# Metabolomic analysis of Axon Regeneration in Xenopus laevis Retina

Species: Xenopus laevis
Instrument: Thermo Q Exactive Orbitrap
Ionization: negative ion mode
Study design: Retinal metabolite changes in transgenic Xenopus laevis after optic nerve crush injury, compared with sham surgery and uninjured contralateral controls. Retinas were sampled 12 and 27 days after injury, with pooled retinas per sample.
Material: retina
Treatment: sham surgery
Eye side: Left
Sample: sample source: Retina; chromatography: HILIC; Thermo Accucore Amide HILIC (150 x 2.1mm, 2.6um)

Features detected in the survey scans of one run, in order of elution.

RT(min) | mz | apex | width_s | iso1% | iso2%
5.86 | 133.923 | 8.1e4 | 7 | - | -
5.86 | 130.928 | 3.5e4 | 5 | - | -
5.86 | 156.056 | 2.0e4 | 8 | - | -
5.89 | 134.921 | 2.9e4 | 8 | - | -
5.89 | 384.936 | 1.7e4 | 9 | - | -
5.89 | 196.901 | 1.4e4 | 10 | - | -
5.89 | 182.988 | 1.2e4 | 16 | - | -
5.89 | 245.947 | 1.0e4 | 22 | - | -
5.89 | 298.888 | 1.0e4 | 10 | - | -
5.91 | 189.921 | 3.4e5 | 7 | - | -
5.91 | 142.928 | 3.3e5 | 8 | - | -
5.91 | 132.899 | 2.7e5 | 8 | - | -
5.91 | 116.920 | 2.6e5 | 7 | - | -
5.91 | 102.956 | 2.4e5 | 5 | - | -
5.91 | 137.891 | 2.1e5 | 8 | - | -
5.91 | 179.892 | 2.0e5 | 8 | - | -
5.91 | 186.103 | 2.0e5 | 8 | 11 | -
5.91 | 146.921 | 1.9e5 | 8 | - | -
5.91 | 160.918 | 1.7e5 | 4 | - | -
5.91 | 117.928 | 1.7e5 | 7 | 6 | -
5.91 | 200.119 | 1.6e5 | 8 | 10 | -
5.91 | 131.915 | 1.6e5 | 7 | - | -
5.91 | 214.135 | 1.5e5 | 9 | 16 | -
5.91 | 248.961 | 1.4e5 | 8 | - | -
5.91 | 150.889 | 1.4e5 | 8 | - | -
5.91 | 135.970 | 1.4e5 | 7 | - | -
5.91 | 256.050 | 1.3e5 | 8 | 9 | 30
5.91 | 194.906 | 1.2e5 | 10 | - | -
5.91 | 158.990 | 1.1e5 | 4 | - | -
5.91 | 113.925 | 1.0e5 | 7 | - | -
5.91 | 170.944 | 9.7e4 | 9 | - | -
5.91 | 144.977 | 9.2e4 | 9 | - | -
5.91 | 173.085 | 9.1e4 | 9 | 11 | -
5.91 | 148.007 | 8.3e4 | 8 | - | -
5.91 | 307.991 | 8.2e4 | 8 | - | -
5.91 | 150.941 | 7.8e4 | 4 | - | -
5.91 | 238.932 | 7.4e4 | 8 | - | -
5.91 | 193.926 | 7.2e4 | 10 | - | -
5.91 | 235.084 | 6.8e4 | 9 | 11 | -
5.91 | 114.933 | 6.5e4 | 7 | - | -
5.91 | 181.889 | 6.4e4 | 7 | - | -
5.91 | 189.931 | 6.3e4 | 6 | - | -
5.91 | 219.992 | 6.2e4 | 3 | - | -
5.91 | 318.019 | 5.8e4 | 7 | - | -
5.91 | 208.934 | 5.6e4 | 9 | - | -
5.91 | 158.938 | 5.5e4 | 12 | - | -
5.91 | 129.975 | 5.3e4 | 8 | - | -
5.91 | 138.889 | 5.1e4 | 4 | - | -
5.91 | 152.886 | 4.9e4 | 8 | - | -
5.91 | 127.000 | 4.5e4 | 9 | - | -
5.91 | 182.022 | 4.3e4 | 10 | - | -
5.91 | 206.013 | 4.1e4 | 8 | - | -
5.91 | 316.948 | 4.1e4 | 8 | - | -
5.91 | 114.989 | 3.9e4 | 9 | - | -
5.91 | 173.926 | 3.8e4 | 8 | - | -
5.91 | 174.933 | 3.8e4 | 8 | - | -
5.91 | 306.920 | 3.7e4 | 5 | - | -
5.91 | 68.994 | 3.4e4 | 6 | - | -
5.91 | 236.096 | 3.4e4 | 5 | - | -
5.91 | 167.931 | 3.4e4 | 8 | - | -
5.91 | 192.051 | 3.4e4 | 6 | - | -
5.91 | 250.112 | 3.3e4 | 5 | 20 | 43
5.91 | 160.841 | 3.3e4 | 10 | - | -
5.91 | 188.897 | 3.1e4 | 9 | - | -
5.91 | 123.901 | 3.0e4 | 6 | - | -
5.91 | 144.991 | 2.7e4 | 16 | - | -
5.91 | 228.903 | 2.6e4 | 9 | - | -
5.91 | 162.902 | 2.5e4 | 7 | - | -
5.91 | 231.071 | 2.5e4 | 4 | - | -
5.91 | 126.904 | 2.4e4 | 4 | - | -
5.91 | 152.938 | 2.4e4 | 3 | - | -
5.91 | 244.096 | 2.4e4 | 6 | - | -
5.91 | 228.994 | 2.3e4 | 15 | - | -
5.91 | 172.957 | 2.3e4 | 5 | - | -
5.91 | 134.864 | 2.1e4 | 16 | - | -
5.91 | 296.891 | 2.1e4 | 9 | - | -
5.91 | 232.109 | 2.0e4 | 6 | - | -
5.91 | 158.975 | 2.0e4 | 10 | - | -
5.91 | 242.944 | 2.0e4 | 10 | - | -
5.91 | 230.900 | 2.0e4 | 5 | - | -
5.91 | 165.001 | 2.0e4 | 10 | - | -
5.91 | 260.917 | 1.9e4 | 9 | - | -
5.91 | 246.125 | 1.9e4 | 7 | - | -
5.91 | 209.061 | 1.8e4 | 4 | - | -
5.91 | 240.929 | 1.8e4 | 10 | - | -
5.91 | 190.894 | 1.8e4 | 10 | - | -
5.91 | 151.889 | 1.7e4 | 8 | - | -
5.91 | 224.077 | 1.6e4 | 4 | - | -
5.91 | 161.918 | 1.6e4 | 4 | - | -
5.91 | 118.899 | 1.5e4 | 6 | - | -
5.91 | 183.920 | 1.5e4 | 4 | - | -
5.91 | 261.915 | 1.5e4 | 12 | - | -
5.91 | 195.906 | 1.5e4 | 8 | - | -
5.91 | 238.093 | 1.5e4 | 5 | - | -
5.91 | 162.912 | 1.4e4 | 9 | - | -
5.91 | 187.941 | 1.4e4 | 12 | - | -
5.91 | 140.912 | 1.4e4 | 8 | - | -
5.91 | 173.868 | 1.4e4 | 10 | - | -
5.91 | 264.136 | 1.4e4 | 9 | - | -
5.91 | 197.963 | 1.3e4 | 9 | - | -
5.91 | 184.019 | 1.3e4 | 8 | - | -
5.91 | 164.899 | 1.1e4 | 6 | - | -
5.91 | 125.898 | 1.1e4 | 10 | - | -
5.91 | 119.946 | 1.1e4 | 12 | - | -
5.91 | 246.093 | 1.1e4 | 10 | - | -
5.91 | 308.917 | 1.0e4 | 10 | - | -
5.91 | 182.900 | 1.0e4 | 10 | - | -
5.91 | 262.976 | 9.9e3 | 5 | - | -
5.91 | 135.019 | 9.9e3 | 7 | - | -
5.91 | 310.931 | 8.9e3 | 9 | - | -
5.93 | 244.985 | 7.6e4 | 5 | - | -
5.93 | 212.979 | 7.4e4 | 6 | - | -
5.93 | 194.988 | 3.2e4 | 5 | - | -
5.93 | 222.080 | 3.0e4 | 5 | - | -
5.93 | 386.075 | 3.0e4 | 4 | - | -
5.93 | 381.161 | 2.6e4 | 6 | 17 | 33
5.93 | 243.968 | 2.5e4 | 3 | - | -
5.93 | 183.897 | 1.8e4 | 10 | - | -
5.93 | 328.128 | 1.7e4 | 6 | - | -
5.93 | 296.941 | 1.6e4 | 5 | - | -
5.93 | 300.097 | 1.5e4 | 4 | - | -
5.93 | 294.982 | 1.4e4 | 9 | - | -
5.93 | 168.989 | 1.3e4 | 7 | - | -
5.93 | 418.081 | 1.2e4 | 5 | - | -
5.93 | 178.977 | 1.2e4 | 10 | - | -
5.93 | 336.078 | 1.1e4 | 7 | - | -
5.93 | 314.113 | 1.0e4 | 7 | - | -
5.93 | 286.912 | 1.0e4 | 4 | - | -
5.94 | 136.862 | 3.2e5 | 3 | - | -
5.94 | 164.835 | 2.0e5 | 4 | - | -
5.94 | 170.870 | 7.4e4 | 5 | - | -
5.94 | 172.867 | 4.7e4 | 5 | - | -
5.94 | 158.846 | 3.9e4 | 6 | - | -
5.94 | 258.916 | 2.3e4 | 5 | - | -
5.94 | 146.938 | 1.8e4 | 7 | - | -
5.96 | 190.928 | 1.2e5 | 4 | - | -
5.96 | 157.870 | 1.5e4 | 7 | - | -
6.00 | 144.922 | 4.3e5 | 3 | - | -
6.00 | 134.894 | 3.5e5 | 3 | - | -
6.00 | 116.927 | 2.1e5 | 3 | - | -
6.00 | 115.920 | 1.7e5 | 3 | - | -
6.00 | 136.891 | 1.1e5 | 3 | - | -
6.00 | 135.894 | 3.5e4 | 5 | - | -
6.01 | 180.972 | 6.6e4 | 6 | - | -
6.01 | 186.103 | 4.0e4 | 8 | - | -
6.01 | 249.942 | 2.9e4 | 9 | - | -
6.01 | 231.932 | 2.2e4 | 14 | - | -
6.01 | 192.928 | 1.9e4 | 5 | - | -
6.01 | 135.970 | 1.6e4 | 7 | - | -
6.01 | 344.979 | 1.3e4 | 12 | - | -
6.01 | 303.914 | 1.1e4 | 7 | - | -
6.01 | 159.869 | 8.3e3 | 5 | - | -
6.03 | 157.872 | 2.7e4 | 5 | - | -
6.05 | 235.926 | 8.6e4 | 10 | 4 | -
6.05 | 180.899 | 6.6e4 | 3 | 17 | 102
6.06 | 170.870 | 4.3e5 | 4 | - | -
6.06 | 172.867 | 2.6e5 | 3 | 3 | 15
6.06 | 123.901 | 1.8e5 | 3 | - | -
6.06 | 158.846 | 1.5e5 | 4 | - | -
6.06 | 146.938 | 1.4e5 | 5 | 4 | -
6.06 | 138.859 | 1.2e5 | 8 | - | -
6.06 | 258.916 | 1.2e5 | 4 | - | -
6.06 | 187.861 | 8.0e4 | 3 | - | -
6.06 | 126.880 | 6.6e4 | 4 | - | -
6.06 | 205.839 | 5.0e4 | 4 | - | -
6.06 | 207.836 | 4.9e4 | 4 | - | -
6.06 | 163.839 | 4.6e4 | 5 | - | -
6.06 | 257.819 | 4.0e4 | 5 | - | -
6.06 | 248.887 | 4.0e4 | 4 | - | -
6.06 | 255.822 | 3.9e4 | 4 | - | -
6.06 | 215.868 | 3.6e4 | 5 | - | -
6.06 | 217.865 | 2.9e4 | 5 | - | -
6.06 | 102.956 | 2.6e4 | 7 | - | -
6.06 | 326.904 | 2.6e4 | 4 | - | -
6.06 | 265.851 | 2.2e4 | 3 | - | -
6.06 | 191.929 | 2.2e4 | 5 | - | -
6.06 | 404.847 | 2.0e4 | 3 | - | -
6.06 | 179.902 | 1.9e4 | 6 | - | -
6.06 | 259.817 | 1.7e4 | 3 | - | -
6.06 | 209.834 | 1.6e4 | 5 | - | -
6.06 | 128.959 | 1.6e4 | 4 | - | -
6.06 | 267.848 | 1.5e4 | 3 | - | -
6.06 | 178.904 | 1.5e4 | 3 | - | -
6.06 | 325.834 | 1.4e4 | 3 | - | -
6.06 | 157.862 | 1.4e4 | 3 | - | -
6.06 | 171.871 | 1.3e4 | 5 | - | -
6.06 | 225.897 | 1.2e4 | 9 | - | -
6.06 | 145.941 | 1.2e4 | 5 | - | -
6.06 | 257.919 | 1.1e4 | 5 | - | -
6.06 | 338.859 | 1.1e4 | 3 | - | -
6.06 | 96.959 | 9.8e3 | 4 | - | -
6.06 | 316.875 | 9.4e3 | 4 | - | -
6.06 | 250.884 | 9.2e3 | 4 | - | -
6.06 | 238.858 | 9.1e3 | 3 | - | -
6.08 | 125.899 | 8.4e4 | 4 | - | -
6.08 | 336.859 | 8.3e4 | 4 | - | -
6.08 | 221.800 | 8.2e4 | 5 | - | -
6.08 | 223.798 | 6.9e4 | 5 | - | -
6.08 | 204.944 | 5.2e4 | 6 | - | -
6.08 | 125.898 | 5.1e4 | 4 | - | -
